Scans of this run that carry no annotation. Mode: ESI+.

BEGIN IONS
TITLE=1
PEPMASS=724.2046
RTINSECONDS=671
117.0954 25
175.1401 22
186.1315 20
371.2552 16
380.2608 30
389.2662 36
409.2818 51
409.7849 18
438.3056 48
438.8065 28
447.3088 40
467.3248 44
467.8288 27
496.3488 40
496.8495 22
505.3546 33
525.3691 35
525.8739 16
554.3911 21
563.3979 33
583.4127 17
621.4420 35
679.4865 41
721.1832 26
721.5139 19
722.0036 58
722.2526 100
722.5024 79
END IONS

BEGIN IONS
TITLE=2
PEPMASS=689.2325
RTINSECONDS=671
117.0955 3
123.0474 3
133.0911 2
137.0620 2
181.0899 3
195.1063 2
197.0870 2
209.0861 3
211.1026 2
221.1222 1
237.1188 2
255.1316 2
329.1688 3
387.2158 1
403.2644 2
424.2890 2
432.2893 2
511.3511 2
548.3763 2
584.9102 1
685.4600 2
685.7222 2
685.9747 2
686.2198 1
686.4697 5
687.1608 2
687.4871 4
689.2307 100
END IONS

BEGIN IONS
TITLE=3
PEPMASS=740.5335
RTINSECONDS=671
117.0961 1
186.1316 1
380.2603 1
389.2666 1
402.2744 1
409.2832 1
431.2968 1
433.2954 1
438.3046 1
447.3106 1
460.3186 1
460.8202 1
467.3269 1
467.8282 1
489.3414 1
496.3483 1
505.3544 1
518.3625 1
525.3715 1
547.3840 1
554.3913 1
576.4061 1
621.4425 1
665.4700 1
679.4855 1
723.5126 1
737.5312 1
740.5335 100
END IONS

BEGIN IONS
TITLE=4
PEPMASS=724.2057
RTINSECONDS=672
117.0964 43
175.1403 32
233.1844 24
313.2108 23
351.2380 30
380.2603 38
389.2674 45
409.2831 72
409.7840 24
438.3048 69
438.8060 38
447.3111 55
467.3270 70
467.8290 38
496.3488 65
496.8514 29
505.3549 49
525.3723 55
525.8737 31
554.3929 40
563.3983 41
583.4154 26
621.4420 47
679.4846 54
680.4894 23
722.0033 60
722.2536 100
722.5038 71
END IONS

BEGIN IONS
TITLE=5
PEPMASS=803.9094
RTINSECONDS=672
99.0841 1
117.0962 1
157.1291 1
175.1398 1
389.2642 1
409.2813 1
410.2736 1
417.2826 1
438.3028 1
439.2951 1
447.3115 1
467.3277 1
468.3166 1
496.3466 1
497.3385 1
504.3434 1
525.3730 1
526.3606 1
555.3843 1
562.3889 1
563.3973 1
584.4075 1
737.5286 1
754.8757 1
755.2092 1
755.5424 1
795.5745 1
803.9092 100
END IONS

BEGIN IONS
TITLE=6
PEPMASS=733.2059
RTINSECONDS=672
117.0959 81
175.1399 62
373.2514 50
375.2500 53
380.2615 59
389.2663 53
402.2748 65
409.2823 94
431.2950 100
433.2941 58
438.3046 100
447.3104 66
460.3189 100
460.8196 48
467.3271 93
467.8268 48
489.3401 86
491.3393 58
496.3474 80
505.3555 55
518.3619 82
525.3705 78
547.3854 60
554.3919 45
576.4068 46
621.4407 46
723.5132 48
730.8451 50
END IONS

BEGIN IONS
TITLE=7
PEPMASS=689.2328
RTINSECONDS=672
81.0350 1
99.0852 2
108.0900 2
117.0968 2
123.0477 4
137.0629 2
195.1113 2
197.0855 2
209.0870 3
255.1321 2
271.1248 2
295.1636 2
311.1575 2
329.1731 4
341.1689 2
381.1985 2
387.2180 2
417.2766 2
540.3724 2
556.3735 2
569.4000 2
577.4030 2
643.4395 2
686.4640 3
687.1575 2
687.3889 2
687.4915 2
689.2324 100
END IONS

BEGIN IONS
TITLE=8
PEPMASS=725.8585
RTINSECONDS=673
117.0961 1
175.1403 1
186.1313 1
351.2393 1
380.2607 1
389.2668 2
409.2842 2
409.7849 1
438.3052 2
438.8067 1
447.3112 2
467.3271 2
467.8274 1
496.3487 2
496.8499 1
505.3534 1
525.3707 1
525.8721 1
554.3915 1
554.8955 1
563.3996 1
583.4159 1
621.4424 2
679.4847 2
722.2521 1
722.5049 1
722.7560 1
725.8580 100
END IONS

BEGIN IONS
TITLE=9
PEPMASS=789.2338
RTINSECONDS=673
99.0849 1
117.0968 1
175.1408 1
380.2622 1
409.2824 1
417.2809 1
438.3040 1
446.3038 1
447.3095 1
467.3276 1
475.3230 1
482.3351 1
489.3416 1
496.3488 1
504.3477 1
505.3553 1
511.3549 1
525.3697 1
533.3693 1
562.3899 1
591.4157 1
679.4868 1
737.5284 1
740.1976 2
740.5346 4
740.8654 2
741.2013 1
789.2340 100
END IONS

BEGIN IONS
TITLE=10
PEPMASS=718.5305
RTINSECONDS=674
117.0964 38
157.1101 24
175.1396 35
186.1317 19
233.1842 29
313.2113 22
331.2236 20
351.2393 34
371.2547 20
380.2610 64
389.2661 46
409.2828 72
409.7845 32
438.3059 95
438.8067 38
447.3106 64
467.3276 100
467.8281 42
496.3489 73
496.8516 34
505.3553 49
525.3713 54
525.8719 24
554.3923 42
563.3974 32
583.4158 30
621.4448 32
679.4861 44
END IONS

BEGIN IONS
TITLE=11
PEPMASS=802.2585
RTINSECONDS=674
99.0852 39
117.0958 61
175.1406 42
409.2833 47
410.2719 42
438.3043 56
439.2968 72
439.7957 40
447.3109 47
467.3259 60
468.3174 76
496.3473 43
497.3395 68
505.3515 47
526.3613 72
554.3931 40
555.3830 59
584.4069 63
613.4254 45
621.4446 42
679.4845 55
737.5326 52
755.2112 42
795.5775 45
797.5560 42
798.5651 94
798.9017 100
799.2381 46
END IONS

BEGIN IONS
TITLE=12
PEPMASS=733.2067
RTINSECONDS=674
117.0960 66
175.1405 66
186.1328 43
373.2523 59
375.2505 42
380.2622 51
389.2675 60
402.2772 63
409.2834 75
431.2984 94
438.3051 100
438.8072 41
447.3110 63
460.3207 80
460.8227 44
467.3286 82
489.3406 85
491.3385 44
496.3474 77
505.3534 61
518.3646 71
525.3699 44
547.3842 54
621.4433 42
679.4882 42
723.5151 41
730.8497 42
731.1845 47
END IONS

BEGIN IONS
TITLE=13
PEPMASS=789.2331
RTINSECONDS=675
117.0964 1
157.1288 1
175.1399 1
388.2570 1
409.2823 1
417.2785 1
438.3032 1
446.3029 1
447.3091 1
460.3206 1
467.3269 1
475.3235 1
496.3473 1
504.3446 1
505.3530 1
533.3704 1
562.3904 1
563.3955 1
591.4139 1
591.9147 1
621.4429 1
679.4843 1
737.5314 1
740.2001 1
740.5363 2
740.8687 2
741.2024 1
789.2335 100
END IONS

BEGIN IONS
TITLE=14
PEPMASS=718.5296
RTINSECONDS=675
117.0961 48
157.1099 22
175.1403 38
186.1317 29
233.1836 22
313.2120 26
351.2393 41
371.2543 24
380.2609 58
380.7625 24
389.2673 61
409.2838 97
409.7845 27
438.3058 100
438.8072 34
447.3116 74
467.3271 97
467.8293 34
496.3487 78
496.8519 40
505.3552 47
525.3706 61
525.8732 33
554.3924 46
563.4003 37
583.4139 34
621.4425 42
679.4874 44
END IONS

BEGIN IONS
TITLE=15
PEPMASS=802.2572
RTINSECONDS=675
117.0962 61
175.1399 66
381.2527 60
389.2639 62
409.2838 63
410.2747 68
438.3058 100
439.2950 84
447.3093 63
467.3268 89
468.3178 90
496.3476 70
497.3402 94
505.3539 60
525.3668 54
526.3621 79
526.8639 53
554.3890 60
555.3822 81
555.8855 55
584.4043 80
613.4288 72
679.4838 64
737.5338 67
795.5723 85
797.5530 53
798.5653 90
798.9021 79
END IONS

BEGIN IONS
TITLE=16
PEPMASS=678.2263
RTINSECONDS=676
115.0828 1
117.0951 1
123.0470 3
137.0636 2
157.1283 2
181.0907 2
193.0909 2
197.0862 3
209.0864 3
211.1032 2
255.1301 2
295.1630 2
329.1708 2
343.1876 1
345.1635 2
375.2385 1
453.3066 2
460.3201 1
475.3234 2
482.3351 1
490.3366 1
533.3650 1
540.3757 1
591.4152 1
636.4321 1
641.4514 1
657.4623 1
678.2250 100
END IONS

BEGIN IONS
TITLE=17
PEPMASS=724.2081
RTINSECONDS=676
117.0960 45
175.1406 40
186.1319 27
313.2124 28
351.2393 27
380.2617 55
389.2676 62
409.2846 83
409.7863 35
438.3061 86
438.8085 40
447.3121 73
467.3282 100
467.8299 49
496.3509 75
496.8520 45
505.3570 55
525.3730 65
525.8743 38
554.3946 50
554.8981 29
563.4020 51
583.4155 37
621.4432 59
679.4886 72
680.4914 27
722.2552 38
722.5083 38
END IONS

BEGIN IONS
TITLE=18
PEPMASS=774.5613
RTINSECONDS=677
117.0958 1
157.1300 1
175.1409 1
395.2686 1
409.2855 1
419.2790 1
424.2903 1
438.3053 1
447.3142 1
453.3128 1
467.3287 1
482.3322 1
482.8339 1
496.3495 1
505.3572 1
511.3565 1
525.3679 1
540.3775 1
569.4013 1
679.4836 1
725.5264 5
725.8591 7
726.1946 5
726.5282 3
726.8598 1
737.5316 1
767.5440 1
774.5598 100
END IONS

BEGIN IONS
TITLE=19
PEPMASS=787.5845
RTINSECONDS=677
117.0962 57
175.1409 53
388.2593 45
389.2682 43
409.2856 56
417.2824 55
438.3058 62
446.3056 70
447.3112 60
467.3293 50
475.3251 100
496.3475 54
504.3495 85
505.3547 58
533.3679 63
562.3917 49
563.3996 45
591.4155 69
621.4417 51
679.4902 51
737.5308 53
740.2026 68
740.5347 74
740.8744 54
753.5275 45
783.8927 73
784.2269 76
784.5595 53
END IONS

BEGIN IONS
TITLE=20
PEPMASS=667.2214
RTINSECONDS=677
117.0952 2
123.0463 4
137.0632 3
175.1393 2
181.0922 2
183.0695 1
186.1306 1
197.0871 2
197.1219 1
253.1142 2
253.1538 1
255.1313 2
271.1262 2
329.1743 2
353.1668 1
424.2885 2
431.2927 1
447.3007 1
453.3112 3
496.3494 2
504.3451 1
519.3580 3
525.3715 2
663.7130 2
664.4698 1
665.3674 2
665.4657 2
667.2202 100
END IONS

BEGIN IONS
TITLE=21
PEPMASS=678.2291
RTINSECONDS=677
123.0468 3
137.0635 2
181.0922 2
183.0713 1
193.0919 1
195.1079 1
197.0873 3
209.0866 2
237.1217 2
251.1376 2
255.1310 1
295.1642 2
311.1601 1
329.1705 3
369.1972 1
385.2048 1
409.2831 2
438.3038 1
447.3096 1
467.3301 2
475.3152 1
489.8362 1
495.2993 1
518.3604 2
607.4128 1
611.3882 1
621.4339 2
678.2267 100
END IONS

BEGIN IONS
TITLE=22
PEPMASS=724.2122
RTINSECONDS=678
117.0969 49
175.1417 35
186.1324 30
313.2139 26
351.2426 32
371.2583 27
380.2635 60
380.7654 27
389.2705 56
409.2863 83
409.7882 35
438.3083 100
438.8104 41
447.3151 72
467.3313 90
467.8331 50
496.3521 82
496.8540 46
505.3589 56
525.3748 67
525.8768 40
554.3972 52
554.8987 33
563.4036 45
583.4189 39
621.4481 56
679.4924 76
680.4961 30
END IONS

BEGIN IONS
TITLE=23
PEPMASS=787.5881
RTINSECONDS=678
115.0816 56
117.0973 78
175.1419 66
388.2616 49
389.2698 55
409.2860 57
417.2838 72
438.3104 67
446.3071 87
447.3116 73
467.3311 95
475.3304 87
475.8313 48
496.3535 63
504.3518 100
505.3551 55
525.3751 58
533.3735 73
562.3964 82
621.4487 62
679.4932 66
695.4905 47
737.5391 63
740.2045 65
740.5403 60
783.8942 66
784.2313 67
784.5609 55
END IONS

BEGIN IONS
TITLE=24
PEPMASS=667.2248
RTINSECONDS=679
115.0813 1
117.0963 2
123.0480 4
175.1407 1
181.0923 2
195.1090 2
197.0888 3
209.0893 3
223.1031 2
237.1199 2
251.1368 1
255.1332 2
267.1311 1
295.1684 2
323.1596 2
325.1810 1
329.1755 2
389.2665 1
409.2859 2
460.3200 1
496.3531 2
504.3462 2
505.3509 1
525.3751 2
548.3799 2
554.3923 2
621.4421 2
667.2243 100
END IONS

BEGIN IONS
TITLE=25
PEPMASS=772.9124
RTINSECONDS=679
175.1418 26
233.1861 19
380.2643 23
389.2683 22
395.2710 24
409.2863 21
424.2922 31
438.3085 33
447.3131 23
453.3147 32
467.3305 28
482.3378 36
496.3509 32
505.3589 21
511.3581 29
540.3804 32
569.4052 25
679.4928 21
725.5294 89
725.8637 100
726.1968 76
726.5312 35
737.5353 23
767.5468 22
769.5410 34
769.7930 38
770.0423 35
770.2916 21
END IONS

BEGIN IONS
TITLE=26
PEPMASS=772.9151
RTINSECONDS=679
117.0980 27
175.1421 26
395.2710 24
409.2893 25
419.2828 27
424.2948 34
438.3093 34
447.3152 27
453.3158 41
467.3327 32
482.3386 39
496.3544 27
511.3596 31
511.8621 21
525.3781 23
540.3837 30
569.4047 25
679.4957 25
725.5330 81
725.8673 100
726.2015 68
726.5350 33
737.5386 26
767.5500 25
769.5496 25
769.7935 32
770.0471 31
770.2981 21
END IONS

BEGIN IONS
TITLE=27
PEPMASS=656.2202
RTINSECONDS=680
123.0488 3
137.0647 2
181.0930 2
193.0929 2
195.1089 2
197.0900 4
197.1231 2
209.0897 3
237.1240 2
253.1189 3
255.1312 2
267.1344 2
271.1272 2
311.1628 2
325.1840 2
329.1732 2
341.1748 2
343.1925 1
369.2107 2
385.2003 2
409.2861 2
447.2987 2
460.3241 2
489.3466 2
497.3500 2
534.3666 2
653.3905 1
656.2196 100
END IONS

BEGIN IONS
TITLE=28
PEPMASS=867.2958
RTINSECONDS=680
87.0500 1
99.0863 1
115.0819 1
117.0988 1
133.0931 1
157.1310 1
173.1076 1
175.1425 1
389.2600 1
439.3058 1
447.3055 1
468.3239 1
476.3192 1
497.3442 1
505.3490 1
534.3634 1
548.3821 1
563.3961 1
570.3893 1
621.4366 1
650.4552 1
679.4872 1
795.5750 1
818.6036 1
818.9307 1
853.6160 1
865.6393 1
867.2950 100
END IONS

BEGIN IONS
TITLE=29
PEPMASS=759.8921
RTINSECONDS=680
117.0982 2
137.0659 1
175.1428 2
186.1342 1
344.2335 1
380.2654 1
389.2682 1
402.2809 1
409.2877 1
431.3035 1
433.2956 1
438.3098 1
438.8125 1
447.3143 1
460.3239 2
467.3308 1
489.3498 1
518.3690 1
525.3748 1
547.3915 1
563.4054 1
621.4517 1
679.4963 1
737.5422 2
740.2075 2
740.5425 1
740.8778 1
759.8903 100
END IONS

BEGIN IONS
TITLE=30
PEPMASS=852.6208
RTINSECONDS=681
87.0492 1
99.0858 1
117.0983 1
157.1307 1
175.1433 1
395.2693 1
424.2951 1
439.2966 1
446.3050 1
453.3207 1
468.3252 1
475.3280 1
497.3468 1
504.3544 1
511.3640 1
512.3517 1
526.3672 1
569.4011 1
577.4054 1
599.4202 1
628.4423 1
789.2419 1
803.5811 1
803.9196 2
804.2538 1
804.5840 1
804.9241 1
852.6192 100
END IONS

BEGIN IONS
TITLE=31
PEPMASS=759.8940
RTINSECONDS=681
99.0862 1
117.0974 2
175.1411 1
233.1870 1
373.2586 1
380.2662 1
389.2752 1
402.2811 1
409.2883 1
431.3005 1
433.3028 1
438.3104 2
447.3158 1
460.3248 2
460.8249 1
467.3330 1
489.3475 1
496.3544 1
505.3640 1
518.3701 1
525.3801 2
547.3899 1
665.4833 1
679.4961 1
723.5300 1
737.5422 1
740.5441 1
759.8925 100
END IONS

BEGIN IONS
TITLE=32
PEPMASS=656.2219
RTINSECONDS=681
123.0481 4
137.0661 2
175.1441 1
193.0941 2
197.0892 3
209.0903 2
223.1075 1
235.1455 1
237.1243 2
251.1386 1
255.1355 2
267.1337 2
295.1710 1
309.1847 1
313.1771 2
329.1720 2
353.1743 1
389.2633 2
403.2663 1
431.3044 2
438.3082 2
467.3363 2
496.3541 2
563.3968 2
583.4229 1
621.4318 1
653.3414 1
656.2197 100
END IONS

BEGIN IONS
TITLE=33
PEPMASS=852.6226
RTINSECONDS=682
99.0866 1
115.0823 1
117.0987 1
133.0925 1
157.1313 1
233.1887 1
409.2916 1
446.3056 1
454.3071 1
475.3334 1
482.3371 1
483.3285 1
511.3608 1
512.3563 1
541.3757 1
570.4006 1
599.4207 1
613.4361 1
628.4356 1
657.4638 1
679.4969 1
737.5430 1
774.5671 1
803.5877 1
803.9186 2
804.2534 1
804.5907 1
852.6215 100
END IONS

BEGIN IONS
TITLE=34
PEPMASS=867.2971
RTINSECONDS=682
117.0979 1
157.1323 1
175.1419 1
186.1348 1
389.2608 1
409.2892 1
418.2746 1
431.3007 1
438.3091 1
447.3080 1
453.3156 1
467.3307 1
476.3190 1
489.3498 1
505.3540 1
534.3688 1
563.3932 1
570.3965 1
592.4140 1
621.4465 1
621.9313 1
679.4881 1
709.5091 1
737.5301 1
795.5837 1
823.2657 1
853.6298 1
867.2973 100
END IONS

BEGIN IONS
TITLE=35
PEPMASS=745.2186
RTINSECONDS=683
117.0979 2
175.1423 1
233.1880 1
380.2675 2
389.2736 2
409.2904 3
409.7918 1
438.3102 3
438.8144 2
447.3172 2
467.3347 3
467.8360 1
496.3586 3
496.8576 2
505.3611 2
525.3801 2
525.8844 1
554.3989 2
563.4030 1
621.4512 2
679.4955 2
725.5335 7
725.8676 7
726.2039 5
726.5347 3
737.5447 2
741.5455 2
745.2172 100
END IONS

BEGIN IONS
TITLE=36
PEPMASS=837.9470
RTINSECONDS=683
87.0486 1
99.0862 1
117.0978 1
157.1303 1
175.1430 1
417.2852 1
424.2957 1
432.2924 1
453.3177 1
461.3174 1
475.3334 1
490.3358 1
504.3518 1
519.3589 1
533.3810 1
548.3840 1
577.4078 1
606.9334 1
679.5037 1
737.5383 1
774.5709 1
788.9099 2
789.2483 3
789.5818 2
789.9105 1
795.5876 1
825.5958 1
837.9463 100
END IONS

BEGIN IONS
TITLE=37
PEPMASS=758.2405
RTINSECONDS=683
117.0979 90
157.1312 42
175.1438 47
375.2556 51
380.2661 63
389.2711 42
402.2823 57
409.2906 61
431.3024 78
433.3013 55
438.3116 100
460.3254 95
460.8282 43
467.3341 91
467.8379 44
489.3481 76
489.8495 43
496.3563 80
496.8581 54
505.3601 47
518.3693 65
525.3818 47
547.3917 68
547.8933 45
576.4163 53
679.4991 48
723.5229 50
737.5388 76
END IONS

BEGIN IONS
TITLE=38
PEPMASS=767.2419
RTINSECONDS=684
117.0980 60
175.1422 57
380.2672 55
389.2722 47
395.2726 57
409.2881 60
419.2852 53
424.2942 73
431.3022 42
438.3115 77
447.3157 48
453.3184 87
467.3326 61
482.3378 67
489.3513 44
496.3558 52
511.3610 92
525.3802 53
540.3862 56
569.4097 62
598.4306 51
679.4990 41
725.8704 51
737.5420 49
744.8823 76
745.2155 100
745.5506 67
765.5511 44
END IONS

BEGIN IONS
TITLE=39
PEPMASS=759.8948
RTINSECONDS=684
117.0983 1
175.1427 1
389.2740 1
402.2826 1
409.2881 1
431.3026 1
433.3021 1
438.3120 2
438.8137 1
447.3183 1
460.3265 1
460.8287 1
467.3349 1
489.3494 1
489.8510 1
491.3450 1
496.3576 1
496.8587 1
518.3737 1
518.8702 1
525.3817 1
547.3931 1
554.4023 1
621.4526 1
679.4982 1
723.5272 1
737.5427 1
759.8937 100
END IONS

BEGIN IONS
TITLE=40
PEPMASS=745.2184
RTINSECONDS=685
117.0984 1
175.1433 2
186.1348 1
351.2442 1
380.2675 1
389.2740 1
409.2890 2
409.7942 1
438.3127 3
438.8146 1
447.3195 2
467.3350 3
467.8333 1
496.3563 2
496.8594 1
505.3635 2
525.3806 2
525.8814 1
554.4004 2
554.9014 1
563.4081 1
583.4260 1
621.4524 1
679.4986 2
725.5338 2
725.8680 2
737.5432 2
745.2180 100
END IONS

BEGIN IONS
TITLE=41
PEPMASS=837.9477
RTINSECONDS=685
99.0859 1
117.0979 1
157.1312 1
175.1424 1
233.1877 1
403.2691 1
432.2937 1
438.3124 1
447.3183 1
453.3182 1
461.3150 1
467.3317 1
490.3385 1
497.3525 1
505.3611 1
519.3618 1
548.3837 1
554.3990 1
577.4040 1
606.4349 1
621.4526 1
635.4547 1
664.4786 1
788.9138 1
789.2481 1
789.5829 1
795.5829 1
837.9476 100
END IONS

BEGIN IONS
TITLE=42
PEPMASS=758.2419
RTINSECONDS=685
117.0982 68
175.1430 47
380.2651 53
389.2715 52
402.2819 68
409.2892 87
431.3044 79
433.3011 51
438.3130 96
447.3190 76
460.3268 84
460.8286 50
467.3353 96
467.8369 53
489.3479 99
496.3576 70
505.3628 61
518.3735 100
518.8741 51
525.3788 65
547.3920 68
547.8942 47
563.4093 47
576.4163 46
621.4548 56
679.4944 74
723.5248 53
737.5423 71
END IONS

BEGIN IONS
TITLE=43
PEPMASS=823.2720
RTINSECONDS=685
99.0863 1
117.0976 1
157.1303 1
175.1437 1
233.1876 1
389.2757 1
410.2802 1
439.3045 1
446.3093 1
447.3142 1
453.3150 1
468.3218 1
482.3430 1
496.3532 1
497.3494 1
511.3607 1
526.3725 1
540.3851 1
555.3936 1
569.4084 1
598.4268 1
679.4960 1
774.2376 3
774.5670 5
774.9009 3
775.2393 2
775.5751 1
823.2714 100
END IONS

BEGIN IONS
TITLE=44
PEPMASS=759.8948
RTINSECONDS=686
99.0865 1
117.0979 1
380.2673 1
389.2732 1
402.2836 1
409.2898 1
431.3048 1
433.3030 1
438.3126 2
438.8160 1
447.3177 1
460.3265 1
460.8277 1
467.3348 1
489.3495 1
496.3567 1
505.3623 1
518.3728 1
525.3801 1
547.3968 1
554.4032 1
563.4085 1
576.4169 1
621.4537 1
679.4966 1
723.5248 1
737.5427 1
759.8946 100
END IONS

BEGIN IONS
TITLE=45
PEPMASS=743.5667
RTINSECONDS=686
117.0981 38
175.1424 28
186.1353 33
351.2451 24
380.2682 52
389.2734 45
409.2898 71
409.7921 37
438.3123 100
438.8153 33
447.3199 54
467.3355 83
467.8365 41
496.3562 83
496.8589 38
505.3642 50
525.3823 57
525.8811 37
554.4029 51
554.9036 30
563.4076 42
583.4264 30
621.4527 41
679.4985 56
737.5435 62
740.2145 24
740.5447 44
740.8793 31
END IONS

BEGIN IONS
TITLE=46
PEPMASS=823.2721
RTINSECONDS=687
99.0862 1
117.0973 1
157.1299 1
175.1439 1
409.2892 1
410.2805 1
438.3148 1
439.3034 1
447.3184 1
453.3199 1
467.3344 1
468.3275 1
489.3452 1
496.3617 1
497.3474 1
525.3798 1
526.3709 1
555.3961 1
555.8948 1
563.4051 1
584.4146 1
613.4407 1
774.2385 2
774.5709 3
774.9065 2
775.2389 1
795.5906 1
823.2715 100
END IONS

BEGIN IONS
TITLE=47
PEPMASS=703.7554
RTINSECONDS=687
115.0810 1
117.0993 1
123.0487 4
137.0661 3
181.0929 2
183.0735 2
197.0895 3
209.0884 2
211.1051 1
237.1254 3
255.1350 3
295.1693 2
313.1791 2
323.1632 2
329.1736 4
345.1681 1
385.2055 2
453.3169 2
475.3319 2
490.3348 2
504.3529 2
533.3757 2
555.3950 2
700.2526 3
700.5004 3
701.4164 2
701.4986 1
703.7558 100
END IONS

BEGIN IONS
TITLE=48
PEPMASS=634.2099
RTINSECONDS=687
117.0983 2
123.0495 8
137.0653 2
181.0939 4
183.0762 2
193.0952 2
195.1100 2
197.0896 5
209.0918 5
211.1077 3
223.1062 2
237.1259 4
251.1383 2
255.1361 6
271.1313 2
293.1515 2
295.1682 2
325.1840 2
329.1751 9
330.1786 2
389.2737 2
409.2857 3
432.2867 2
438.3094 2
548.3863 3
631.3663 2
631.4562 2
634.2093 100
END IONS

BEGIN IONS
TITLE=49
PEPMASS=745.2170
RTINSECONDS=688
117.0979 1
175.1424 1
186.1345 1
351.2440 1
371.2598 1
380.2672 2
389.2733 1
409.2887 2
409.7925 1
438.3120 2
438.8124 1
447.3168 2
467.3339 2
467.8362 1
496.3560 2
496.8595 1
505.3621 1
525.3793 2
525.8822 1
554.4019 1
554.9037 1
563.4083 1
583.4225 1
621.4505 1
679.4969 2
737.5421 2
738.5464 1
745.2166 100
END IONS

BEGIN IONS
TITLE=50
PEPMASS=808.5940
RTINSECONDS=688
117.0971 1
157.1292 1
409.2906 1
417.2849 1
438.3120 1
446.3094 1
453.3183 1
467.3340 1
475.3300 1
475.8345 1
482.3399 1
504.3543 1
505.3604 1
533.3737 1
591.4196 1
744.8789 1
759.5573 4
759.8920 7
760.2243 4
760.5602 2
760.8964 1
795.5839 1
806.0745 2
806.3196 3
806.5757 2
806.8234 2
807.0722 1
808.5928 100
END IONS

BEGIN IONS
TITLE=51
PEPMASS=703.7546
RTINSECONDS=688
99.0854 2
123.0493 4
137.0645 3
177.1241 2
181.0936 3
195.1114 2
197.0883 2
209.0892 2
211.1059 2
221.1278 2
237.1228 2
255.1368 2
311.1643 2
325.1795 2
329.1733 2
366.2500 2
369.2068 2
385.2027 2
387.2222 2
399.2259 2
555.3895 2
570.4099 1
621.4432 2
692.4924 2
700.2531 2
700.4950 1
701.5057 2
703.7526 100
END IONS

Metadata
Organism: Mus musculus
Mass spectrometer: maXis
Preparation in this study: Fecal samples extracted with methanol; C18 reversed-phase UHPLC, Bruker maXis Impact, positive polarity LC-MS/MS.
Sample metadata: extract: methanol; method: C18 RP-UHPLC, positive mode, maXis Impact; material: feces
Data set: SEED Mouse Fecal
Tags: mouse, fecal, SEED
Repository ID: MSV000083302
